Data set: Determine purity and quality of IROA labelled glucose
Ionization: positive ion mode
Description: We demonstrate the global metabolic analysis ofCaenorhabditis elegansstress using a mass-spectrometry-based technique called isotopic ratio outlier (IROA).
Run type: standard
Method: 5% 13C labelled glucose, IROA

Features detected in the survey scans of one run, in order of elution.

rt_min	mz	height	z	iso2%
8.97	288.181	1.6e5	-	-
8.98	216.159	2.7e5	-	-
8.98	198.149	2.2e5	-	-
8.98	180.045	1.3e5	-	-
8.98	239.105	1.3e5	-	-
8.99	133.086	1.3e5	-	-
8.99	610.185	1.3e5	-	-
9.00	113.017	2.6e5	-	-
9.00	212.111	1.4e5	-	-
9.00	241.120	1.3e5	-	-
9.00	253.180	1.5e5	-	-
9.00	184.486	1.4e5	-	-
9.01	146.063	2.6e5	-	-
9.01	110.017	1.4e5	-	-
9.02	110.024	2.1e5	-	-
9.02	151.064	1.7e5	-	-
9.02	158.027	1.3e5	-	-
9.02	110.017	1.4e5	-	-
9.02	112.520	1.4e5	-	-
9.03	146.062	2.3e5	-	-
9.03	100.033	1.4e5	-	-
9.03	105.034	1.4e5	-	-
9.03	139.039	1.3e5	-	-
9.04	103.039	1.7e5	-	-
9.04	97.102	1.5e5	-	-
9.04	185.190	1.3e5	-	-
9.04	226.180	1.4e5	-	-
9.05	161.096	8.4e5	1	-
9.05	266.173	1.4e5	-	-
9.05	103.039	1.6e5	-	-
9.05	156.966	1.3e5	-	-
9.05	195.138	1.3e5	-	-
9.06	88.510	1.4e5	-	-
9.06	156.552	1.4e5	-	-
9.06	140.115	1.3e5	-	-
9.07	82.023	2.7e5	-	-
9.08	100.087	1.8e5	-	-
9.08	102.024	1.7e5	-	-
9.08	239.128	1.6e5	-	-
9.08	196.048	1.3e5	-	-
9.08	180.044	1.3e5	-	-
9.09	99.014	3.5e5	-	-
9.09	261.110	2.1e5	-	-
9.09	284.186	1.7e5	-	-
9.09	103.039	1.6e5	-	-
9.09	162.002	1.4e5	-	-
9.10	130.065	3.7e5	-	-
9.10	274.238	1.7e5	-	-
9.10	251.162	1.6e5	-	-
9.11	114.017	1.4e5	-	-
9.12	120.065	1.3e5	-	-
9.13	244.191	1.5e5	-	-
9.13	228.117	1.3e5	-	-
9.14	299.126	1.3e5	-	-
9.15	117.074	1.3e5	-	-
9.15	112.076	1.5e5	-	-
9.15	132.083	1.5e5	-	-
9.15	176.972	1.4e5	-	-
9.16	152.017	1.7e5	-	-
9.16	103.039	1.6e5	-	-
9.16	445.120	1.3e5	-	-
9.16	139.039	1.3e5	-	-
9.16	105.043	1.5e5	-	-
9.16	217.159	1.4e5	-	-
9.17	110.072	3.5e5	-	-
9.17	146.063	2.6e5	-	-
9.17	284.153	1.6e5	-	-
9.17	163.097	1.4e5	-	-
9.17	132.035	1.6e5	-	-
9.18	99.014	4.5e5	-	-
9.18	145.134	1.6e5	-	-
9.18	186.076	1.3e5	-	-
9.18	88.510	1.6e5	-	-
9.19	110.009	1.3e5	-	-
9.19	203.053	1.3e5	-	-
9.19	136.112	1.3e5	-	-
9.19	148.035	1.6e5	-	-
9.19	117.055	1.5e5	-	-
9.19	158.027	1.4e5	-	-
9.19	152.115	1.4e5	-	-
9.19	166.991	1.3e5	-	-
9.20	146.062	2.5e5	-	-
9.20	610.185	1.6e5	-	-
9.20	136.105	1.4e5	-	-
9.20	146.053	1.4e5	-	-
9.20	241.120	1.3e5	-	-
9.20	174.061	2.9e5	-	-
9.20	112.520	1.7e5	-	-
9.20	105.070	1.4e5	-	-
9.20	145.142	1.3e5	-	-
9.21	433.105	1.3e5	-	-
9.22	173.543	1.8e5	-	-
9.22	205.090	1.4e5	-	-
9.22	427.287	3.3e5	-	-
9.22	85.102	1.5e5	-	-
9.22	132.083	1.4e5	-	-
9.24	146.063	2.6e5	-	-
9.24	225.185	1.5e5	-	-
9.24	221.074	1.6e5	-	-
9.25	179.143	1.6e5	-	-
9.25	136.076	1.6e5	-	-
9.25	114.128	1.3e5	-	-
9.26	99.014	3.1e5	-	-
9.26	196.048	1.5e5	-	-
9.26	110.024	1.3e5	-	-
9.27	299.126	1.3e5	-	-
9.28	259.238	5.7e5	-	-
9.28	412.237	2.1e5	-	-
9.28	424.277	2.0e5	-	-
9.28	445.120	1.4e5	-	-
9.28	253.143	1.3e5	-	-
9.28	158.986	1.3e5	-	-
9.29	188.062	3.1e5	-	-
9.29	146.063	2.9e5	-	-
9.29	166.991	1.5e5	-	-
9.29	132.035	1.3e5	-	-
9.29	239.105	1.3e5	-	-
9.29	115.039	1.3e5	-	-
9.29	233.079	2.1e5	-	-
9.29	103.039	1.7e5	-	-
9.29	217.159	1.4e5	-	-
9.29	143.070	1.4e5	-	-
9.29	176.972	1.4e5	-	-
9.29	197.190	1.3e5	-	-
9.30	183.080	1.5e5	-	-
9.30	88.079	1.6e5	-	-
9.31	236.162	8.3e5	-	-
9.31	410.230	5.3e5	-	-
9.31	425.281	2.8e5	-	-
9.31	185.190	1.3e5	-	-
9.31	233.967	1.3e5	-	-
9.31	428.291	3.0e5	-	-
9.31	161.003	1.5e5	-	-
9.32	99.014	3.5e5	-	-
9.32	94.547	2.0e5	-	-
9.32	200.201	1.4e5	-	-
9.32	97.102	1.3e5	-	-
9.33	393.112	1.3e5	-	-
9.33	238.216	2.0e5	-	-
9.33	239.220	1.6e5	-	-
9.34	423.274	1.5e5	-	-
9.34	114.017	1.4e5	-	-
9.35	146.063	2.7e5	-	-
9.35	116.144	1.3e5	-	-
9.35	171.006	1.7e5	-	-
9.35	184.486	1.4e5	-	-
9.35	145.142	1.3e5	-	-
9.35	186.076	1.3e5	-	-
9.36	229.180	2.1e5	-	-
9.36	140.115	1.3e5	-	-
9.36	103.039	1.8e5	-	-
9.36	117.074	1.4e5	-	-
9.36	183.080	1.4e5	-	-
9.37	74.069	1.4e5	-	-
9.37	426.284	3.3e5	-	-
9.38	180.044	1.3e5	-	-
9.39	186.149	2.0e5	-	-
9.39	305.243	1.5e5	-	-
9.40	411.234	4.5e5	-	-
9.40	441.189	1.3e5	-	-
9.41	73.532	1.6e5	-	-
9.42	141.127	5.0e5	-	-
9.42	212.111	1.4e5	-	-
9.43	144.542	2.3e5	-	-
9.43	110.009	1.8e5	-	-
9.43	284.153	1.7e5	-	-
9.43	253.143	1.4e5	-	-
9.44	88.510	1.3e5	-	-
9.45	215.093	2.5e5	-	-
9.45	193.974	2.1e5	-	-
9.45	100.087	1.9e5	-	-
9.45	117.055	1.3e5	-	-
9.45	117.074	1.3e5	-	-
9.46	114.559	1.4e5	-	-
9.46	115.039	1.3e5	-	-
9.47	223.169	1.7e5	-	-
9.47	136.105	1.3e5	-	-
9.48	331.259	1.4e5	-	-
9.48	200.972	1.3e5	-	-
9.48	176.014	1.4e5	-	-
9.49	266.173	8.4e5	-	-
9.49	198.185	1.4e5	-	-
9.49	117.074	1.5e5	-	-
9.49	110.024	1.4e5	-	-
9.50	146.063	2.7e5	-	-
9.50	182.599	1.7e5	-	-
9.50	177.091	1.6e5	-	-
9.51	99.014	3.3e5	-	-
9.51	173.543	1.9e5	-	-
9.51	217.159	1.7e5	-	-
9.51	177.127	1.6e5	-	-
9.51	126.990	1.3e5	-	-
9.51	103.039	1.6e5	-	-
9.53	145.134	1.4e5	-	-
9.53	163.097	1.4e5	-	-
9.54	237.185	1.3e5	-	-
9.55	196.048	1.6e5	-	-
9.55	293.172	1.4e5	-	-
9.55	178.099	1.4e5	-	-
9.55	73.532	1.3e5	-	-
9.55	90.009	1.7e5	-	-
9.55	116.053	1.5e5	-	-
9.55	110.009	1.4e5	-	-
9.55	415.094	1.4e5	-	-
9.56	146.062	2.5e5	-	-
9.56	425.194	1.8e5	-	-
9.56	244.227	1.3e5	-	-
9.57	161.003	1.3e5	-	-
9.58	180.068	1.9e5	-	-
9.58	103.039	1.8e5	-	-
9.58	139.039	1.5e5	-	-
9.58	145.134	1.3e5	-	-
9.58	132.083	1.3e5	-	-
9.58	136.105	1.3e5	-	-
9.58	113.035	1.7e5	-	-
9.58	281.172	1.6e5	-	-
9.58	143.070	1.4e5	-	-
9.59	285.189	2.2e5	-	-
9.59	96.081	2.0e5	-	-
9.59	106.077	1.5e5	-	-
9.59	211.133	1.3e5	-	-
9.59	195.115	8.7e5	-	-
9.59	76.040	3.0e5	-	-
9.60	304.248	7.1e5	-	-
9.60	118.065	2.8e5	-	-
9.60	262.113	2.0e5	-	-
9.60	152.115	1.4e5	-	-
9.61	393.112	1.7e5	-	-
9.61	195.102	1.5e5	-	-
9.61	88.079	1.4e5	-	-
9.61	177.091	1.3e5	-	-
9.62	239.128	8.3e5	-	-
9.62	276.217	3.8e5	-	-
9.62	151.096	3.2e5	-	-
9.62	116.053	1.3e5	-	-
9.62	146.062	2.4e5	-	-
9.62	185.190	1.4e5	-	-
9.62	361.122	1.3e5	-	-
9.62	305.252	1.3e5	-	-
9.63	123.064	1.5e5	-	-
9.63	88.085	1.5e5	-	-
9.63	74.069	1.3e5	-	-
9.63	167.143	2.4e5	-	-
9.63	103.039	1.6e5	-	-
9.63	254.071	1.3e5	-	-
9.64	115.039	1.4e5	-	-
9.64	277.249	2.7e5	-	-
9.64	155.994	2.3e5	-	-
9.64	252.157	2.2e5	-	-
9.64	254.173	1.6e5	-	-
9.64	110.009	1.5e5	-	-
9.64	136.105	1.4e5	-	-
9.65	232.191	6.5e5	-	-
9.65	114.017	1.3e5	-	-
9.65	153.993	1.4e5	-	-
9.65	73.532	1.4e5	-	-
9.65	132.035	1.4e5	-	-
9.65	284.153	1.3e5	-	-
9.66	240.131	1.3e5	-	-
9.67	178.089	2.9e5	-	-
9.67	146.063	2.4e5	-	-
9.67	140.115	1.4e5	-	-
9.67	412.237	1.4e5	-	-
9.67	175.112	1.3e5	-	-
9.67	176.972	1.3e5	-	-
9.68	110.024	1.8e5	-	-
9.69	117.074	1.5e5	-	-
9.69	169.086	1.4e5	-	-
9.69	195.138	8.1e5	1	-
9.69	213.149	3.5e5	-	-
9.70	200.201	1.3e5	-	-
9.70	114.017	1.6e5	-	-
9.70	88.113	1.5e5	-	-
9.70	110.024	1.3e5	-	-
9.70	194.111	1.3e5	-	-
9.71	117.055	1.4e5	-	-
9.71	288.180	1.7e5	-	-
9.71	132.035	1.5e5	-	-
9.71	116.053	1.4e5	-	-
9.71	145.134	1.3e5	-	-
9.72	186.149	2.0e5	-	-
9.72	209.154	3.4e5	-	-
9.72	151.148	1.8e5	-	-
9.72	145.142	1.3e5	-	-
9.75	237.185	1.4e5	-	-
9.75	162.002	1.3e5	-	-
9.75	130.533	5.3e5	-	-
9.75	99.014	3.7e5	-	-
9.75	102.024	1.8e5	-	-
9.75	110.009	1.4e5	-	-
9.75	148.977	1.3e5	-	-
9.76	169.159	4.1e5	-	-
9.76	103.039	1.6e5	-	-
9.76	148.035	1.4e5	-	-
9.76	166.991	1.4e5	-	-
9.76	146.062	2.5e5	-	-
9.78	103.039	1.3e5	-	-
9.79	132.083	1.3e5	-	-
9.79	152.017	1.4e5	-	-
9.79	249.185	1.4e5	-	-
9.80	158.986	1.3e5	-	-
9.81	426.284	1.4e5	-	-
9.81	227.983	1.4e5	-	-
9.81	236.113	1.3e5	-	-
9.82	114.017	1.3e5	-	-
9.82	456.181	2.2e5	-	-
9.82	177.127	1.4e5	-	-
9.82	83.050	1.4e5	-	-
9.82	233.154	1.3e5	-	-
9.83	401.115	2.3e5	-	-
9.83	73.532	1.7e5	-	-
9.83	165.055	1.4e5	-	-
9.83	204.138	1.3e5	-	-
9.83	433.105	1.6e5	-	-
9.84	115.039	1.3e5	-	-
9.84	166.991	1.4e5	-	-
9.87	610.185	1.4e5	-	-
9.88	245.222	3.2e5	-	-
9.88	155.994	2.7e5	-	-
9.88	180.068	1.3e5	-	-
9.88	148.977	1.4e5	-	-
9.88	124.039	1.4e5	-	-
9.89	200.165	6.2e5	-	-
9.89	74.069	1.4e5	-	-
9.89	241.120	1.3e5	-	-
9.90	176.073	1.6e5	-	-
9.90	222.146	3.3e5	-	-
9.90	146.063	2.6e5	-	-
9.90	205.090	1.4e5	-	-
9.90	193.100	1.3e5	-	-
9.91	110.024	1.5e5	-	-
9.91	161.003	1.4e5	-	-
9.92	201.149	1.3e5	-	-
9.92	165.127	1.3e5	-	-
9.92	172.170	1.3e5	-	-
9.92	192.138	2.1e5	-	-
9.92	105.043	1.7e5	-	-
9.92	195.102	1.5e5	-	-
9.92	110.032	1.3e5	-	-
9.93	103.039	1.6e5	-	-
9.93	299.126	1.3e5	-	-
9.94	173.543	2.0e5	-	-
9.95	100.040	1.3e5	-	-
9.96	174.034	2.4e5	-	-
9.96	217.159	1.5e5	-	-
9.96	185.190	1.5e5	-	-
9.96	110.009	1.4e5	-	-
9.97	146.063	2.5e5	-	-
9.97	253.180	1.9e5	-	-
9.97	114.559	1.6e5	-	-
9.98	166.991	1.6e5	-	-
9.99	361.122	1.4e5	-	-
10.00	225.149	1.8e5	-	-
10.00	284.153	1.5e5	-	-
10.00	209.190	1.4e5	-	-
10.01	239.105	1.3e5	-	-
10.01	177.091	1.3e5	-	-
10.02	213.185	4.7e5	-	-
10.02	230.175	4.6e5	-	-
10.02	212.165	3.3e5	-	-
10.02	143.549	1.4e5	-	-
10.02	145.142	1.3e5	-	-
10.02	125.108	1.9e5	-	-
10.02	143.070	1.4e5	-	-
10.02	176.972	1.3e5	-	-
10.03	90.009	1.5e5	-	-
10.03	275.233	2.0e5	-	-
10.03	165.055	1.7e5	-	-
10.03	158.986	1.3e5	-	-
10.04	180.045	1.4e5	-	-
10.04	177.127	1.3e5	-	-
10.05	186.128	2.4e5	-	-
10.05	110.024	1.7e5	-	-
10.05	103.032	2.7e5	-	-
10.05	97.102	1.7e5	-	-
10.05	227.983	1.3e5	-	-
10.06	90.009	1.8e5	-	-
10.06	197.190	1.4e5	-	-
10.07	173.543	2.0e5	-	-
10.07	212.111	1.5e5	-	-
10.07	106.077	1.4e5	-	-
10.07	610.185	1.6e5	-	-
10.08	100.033	1.6e5	-	-
10.08	152.115	1.3e5	-	-
10.08	200.972	1.3e5	-	-
10.08	132.035	1.3e5	-	-
10.08	180.068	2.4e5	-	-
10.09	155.994	2.7e5	-	-
10.09	156.552	1.3e5	-	-
10.09	166.991	1.4e5	-	-
10.10	206.121	1.4e5	-	-
10.10	445.120	1.3e5	-	-
10.10	379.133	4.5e5	-	-
10.10	102.023	1.7e5	-	-
10.10	227.983	1.6e5	-	-
10.10	237.185	1.5e5	-	-
10.10	218.175	1.4e5	-	-
10.11	151.148	1.5e5	-	-
10.11	152.017	1.4e5	-	-
10.11	132.083	1.4e5	-	-
